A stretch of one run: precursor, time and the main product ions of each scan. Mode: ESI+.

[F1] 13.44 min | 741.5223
646.630 100
682.650 95
664.646 30
382.387 21
494.495 18
381.383 15
512.501 15
645.635 9
681.648 7
365.358 6
364.357 5
663.631 4
723.676 3
100.112 2
668.673 2
664.684 2

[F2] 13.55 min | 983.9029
665.596 100
401.353 25
965.861 22
384.326 18
683.608 14
947.845 9
966.860 2

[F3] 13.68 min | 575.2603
575.262 100
100.113 5
397.193 3
195.034 2
455.224 2
335.122 1
101.068 1

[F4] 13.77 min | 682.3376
646.631 100
664.641 29
382.388 24
381.383 20
365.361 6
364.359 5
645.629 5
100.113 4

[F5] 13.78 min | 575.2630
575.257 100
100.114 10
116.970 4

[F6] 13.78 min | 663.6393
645.636 100
381.389 44
645.605 42
364.358 29
495.264 21
495.286 8
100.112 7

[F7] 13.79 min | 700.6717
665.594 100
384.326 42
401.352 32
683.609 22
682.631 5
355.300 4
386.346 4
367.300 3
682.582 2
131.085 2
641.584 2

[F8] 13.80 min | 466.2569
80.052 100
466.257 44
136.074 39
147.082 37
107.049 21
230.252 21
239.162 16
133.062 16
431.211 14
119.049 11
101.060 10
46.068 9
74.099 9
100.111 3

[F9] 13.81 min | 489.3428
489.340 100
117.101 13
73.031 6
117.109 5
74.096 1

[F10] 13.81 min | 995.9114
665.594 100
384.323 37
977.900 36
401.366 36
695.648 31
665.569 15
964.956 12
739.570 5
401.333 3

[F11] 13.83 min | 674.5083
639.579 100
358.310 40
657.589 29
384.325 28
401.353 20
375.336 18
674.503 17
105.070 5
355.303 5
89.060 2
657.492 2

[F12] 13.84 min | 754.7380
681.645 100
645.624 80
663.632 26
381.383 21
565.518 14
682.654 7
74.098 6
663.595 5
665.649 5
709.649 5
673.661 4
681.593 3
364.352 3
363.277 2
353.124 2
100.111 2
687.625 2

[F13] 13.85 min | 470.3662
80.051 100
453.343 76
133.086 43
327.201 42
89.061 34
453.320 32
177.114 25
259.222 16
453.285 16
87.045 14
59.052 13
117.091 11
57.072 8
98.099 7
71.087 6
425.309 5
409.305 5
74.097 4
45.037 3
175.148 3
171.178 3
85.104 2

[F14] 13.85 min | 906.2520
724.607 100
355.072 64
723.600 56
341.018 44
429.093 36
429.073 25
147.062 24
281.050 16
221.096 13
503.083 10

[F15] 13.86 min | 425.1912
425.194 100
155.067 13
71.091 8
81.074 6
85.101 5
100.115 3
367.130 3
57.074 2
41.043 2
109.064 1
107.050 1

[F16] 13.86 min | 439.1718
360.321 100
80.049 97
164.079 78
163.075 67
371.144 51
354.125 50
318.295 47
276.233 39
107.051 38
181.086 35
133.063 30
197.090 30
181.103 28
276.223 26
134.071 24
121.069 23
107.966 22
360.341 20
108.058 16
148.085 13
105.076 11
94.067 10

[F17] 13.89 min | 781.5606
723.602 100
682.649 20
681.657 14
781.558 10
646.612 8
646.647 7
664.645 5
335.128 5
515.191 4
409.191 4
395.159 2
395.180 2
696.560 2
682.692 2

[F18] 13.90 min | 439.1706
439.175 100
80.051 24
318.283 21
360.324 18
276.227 16
133.066 14
92.062 10
360.306 10
107.050 8
108.050 7
134.073 7
371.136 7
379.199 6
354.128 6
354.150 6
164.078 5
318.265 4
276.241 3
105.073 3
94.065 2
360.347 2

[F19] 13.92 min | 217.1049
55.057 100
155.067 96
80.952 52
46.069 39
59.053 30
101.056 19
83.049 18

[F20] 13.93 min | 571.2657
571.272 100
181.082 3
107.971 3

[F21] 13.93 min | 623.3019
395.186 100
215.125 44

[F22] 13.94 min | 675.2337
640.580 100
675.228 83
658.587 31
358.310 24
359.308 22
617.307 19
384.320 16
402.354 10
639.590 8
376.343 8
401.354 7
385.315 6
375.321 6
105.068 6
385.328 4
106.075 3
402.367 2
384.355 2

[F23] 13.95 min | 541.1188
541.124 100
284.049 9
462.362 6
456.245 5
285.050 4
462.391 4
456.138 4
371.159 3
396.190 2
148.062 2
311.289 2
286.041 2
420.334 1
335.118 1
117.089 1
283.054 1
282.057 1
107.967 1
508.091 1
224.060 1
80.053 1
150.131 1

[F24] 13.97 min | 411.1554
411.154 100
353.142 23
217.018 9
80.951 5
80.051 3
134.092 2
98.919 2
164.919 2
80.057 2
89.065 1

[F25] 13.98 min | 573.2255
573.226 100
515.223 11
556.407 7
89.063 2
335.135 2
221.131 1

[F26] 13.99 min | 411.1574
411.151 100
353.141 24
353.118 17
80.051 14
80.945 6
343.220 5

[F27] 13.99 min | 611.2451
611.243 100
356.066 94
355.069 66
266.999 35
281.048 30
221.082 28
222.083 23
147.067 19
401.985 16
268.009 15
282.051 14
73.047 10
400.960 9
372.104 9
267.994 6
416.038 5
74.047 4

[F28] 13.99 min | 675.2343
675.231 100
640.571 28
640.601 22
385.324 18
658.585 11
358.307 9
384.331 6
658.601 4
359.328 4
335.117 4
376.343 3
375.332 3
105.071 2
402.362 1
385.359 1

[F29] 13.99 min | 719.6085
666.600 100
702.620 63
719.610 37
385.328 27
402.353 24
684.609 19
384.326 18
401.351 17
356.300 3
355.298 2

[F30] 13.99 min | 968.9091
667.612 100
951.877 54
401.356 28
385.324 25
666.618 23
384.321 17
951.909 14
668.602 13
668.635 11
403.370 9
665.587 9
386.346 9
719.617 8
402.354 7
386.331 7
719.649 6
639.578 5
401.331 2
384.350 2
667.647 2

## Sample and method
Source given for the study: unidentified soil organisms
MS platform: TripleTOF 5600
Study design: Untargeted metabolomics of soil samples was used to study how soil metabolites change under different nitrogen deposition conditions.
Method: positive mode, TripleTOF 5600
Material: soil
Dataset: Nitrogen deposition soil samples
Keywords: untargeted soil metabolomics
MassIVE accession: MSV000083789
